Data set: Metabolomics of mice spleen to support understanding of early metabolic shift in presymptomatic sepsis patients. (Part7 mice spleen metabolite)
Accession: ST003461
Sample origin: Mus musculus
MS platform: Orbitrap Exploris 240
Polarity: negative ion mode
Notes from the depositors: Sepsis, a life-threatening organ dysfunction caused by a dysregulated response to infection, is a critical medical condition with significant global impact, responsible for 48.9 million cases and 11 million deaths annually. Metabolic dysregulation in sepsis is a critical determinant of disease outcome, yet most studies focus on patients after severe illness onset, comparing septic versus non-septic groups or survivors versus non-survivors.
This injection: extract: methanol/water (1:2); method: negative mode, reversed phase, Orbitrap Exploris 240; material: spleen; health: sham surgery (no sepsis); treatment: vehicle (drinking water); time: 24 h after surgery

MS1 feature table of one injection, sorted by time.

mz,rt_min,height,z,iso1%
633.226,8.80,6.8e4,-,-
101.981,8.80,6.8e4,-,-
562.180,8.80,6.6e4,-,-
551.198,8.80,6.4e4,-,-
737.148,8.80,5.5e4,-,-
657.161,8.81,4.1e5,1,39
912.507,8.81,3.6e5,1,76
421.226,8.81,3.4e5,1,21
693.211,8.81,3.2e5,1,28
579.218,8.81,2.8e5,1,41
538.167,8.81,2.8e5,-,-
537.175,8.81,2.7e5,-,-
923.543,8.81,2.7e5,1,58
456.304,8.81,2.0e5,-,-
559.176,8.81,1.9e5,1,56
624.216,8.81,1.7e5,-,-
539.172,8.81,1.7e5,-,-
255.929,8.81,1.7e5,-,-
265.148,8.81,1.7e5,-,-
501.202,8.81,1.6e5,-,-
913.588,8.81,1.5e5,1,61
496.284,8.81,1.5e5,-,-
113.989,8.81,1.3e5,-,-
647.206,8.81,1.2e5,1,47
543.256,8.81,1.2e5,-,-
569.306,8.81,1.1e5,-,-
677.239,8.81,9.9e4,-,-
557.197,8.81,9.9e4,-,-
555.238,8.81,9.6e4,-,-
494.228,8.81,9.5e4,-,-
598.239,8.81,9.4e4,-,-
647.132,8.81,9.3e4,-,-
495.267,8.81,8.3e4,-,-
574.144,8.81,7.0e4,-,-
530.205,8.81,6.0e4,-,-
615.194,8.81,6.0e4,-,-
541.264,8.82,2.2e5,-,-
403.953,8.82,2.0e5,1,18
715.199,8.82,1.1e5,-,-
793.135,8.82,1.0e5,-,-
217.952,8.82,9.2e4,-,-
392.907,8.82,8.6e4,-,-
442.166,8.82,6.7e4,-,-
175.942,8.82,6.0e4,-,-
569.206,8.83,1.8e5,1,45
393.250,8.83,1.1e5,-,-
367.906,8.83,9.8e4,-,-
455.187,8.83,9.0e4,-,-
185.947,8.83,8.2e4,-,-
505.244,8.83,6.1e4,-,-
573.217,8.83,6.0e4,-,-
446.162,8.85,1.8e5,-,-
436.132,8.85,1.4e5,-,-
133.906,8.85,7.3e4,-,-
394.152,8.86,1.0e5,-,-
377.161,8.86,9.8e4,-,-
445.149,8.86,8.2e4,-,-
210.867,8.88,5.7e4,-,-
223.901,8.89,8.5e4,-,-
511.963,8.92,6.5e4,-,-
119.908,8.93,2.1e5,-,-
544.998,8.93,1.3e5,-,-
530.024,8.93,1.0e5,-,-
600.008,8.93,7.4e4,-,-
121.904,8.93,7.2e4,-,-
518.041,8.93,6.1e4,-,-
223.900,8.95,9.2e4,-,-
379.156,8.96,2.7e5,1,21
457.099,8.96,1.2e5,-,-
396.146,8.96,1.1e5,-,-
219.951,8.96,7.9e4,-,-
447.144,8.97,1.2e5,-,-
661.062,8.97,7.0e4,-,-
102.934,8.97,6.9e4,-,-
593.074,8.98,6.3e4,-,-
525.086,8.99,8.8e4,-,-
754.740,8.99,6.0e4,-,-
223.901,9.02,9.1e4,-,-
408.101,9.05,2.0e5,-,-
418.130,9.05,1.6e5,-,-
398.072,9.05,1.2e5,-,-
410.098,9.05,6.7e4,-,-
400.069,9.05,5.6e4,-,-
219.950,9.07,7.3e4,-,-
421.188,9.07,7.3e4,-,-
489.175,9.07,6.7e4,-,-
472.109,9.08,4.5e5,1,20
393.249,9.08,4.0e5,1,24
482.138,9.08,1.3e5,-,-
383.221,9.08,5.9e4,-,-
738.022,9.08,5.8e4,-,-
495.116,9.09,2.4e5,1,20
459.139,9.09,2.2e5,1,32
514.148,9.09,1.3e5,-,-
455.188,9.09,7.6e4,-,-
550.125,9.09,5.7e4,-,-
102.934,9.13,7.0e4,-,-
443.332,9.14,1.6e5,1,28
532.220,9.14,8.8e4,-,-
462.878,9.14,8.2e4,-,-
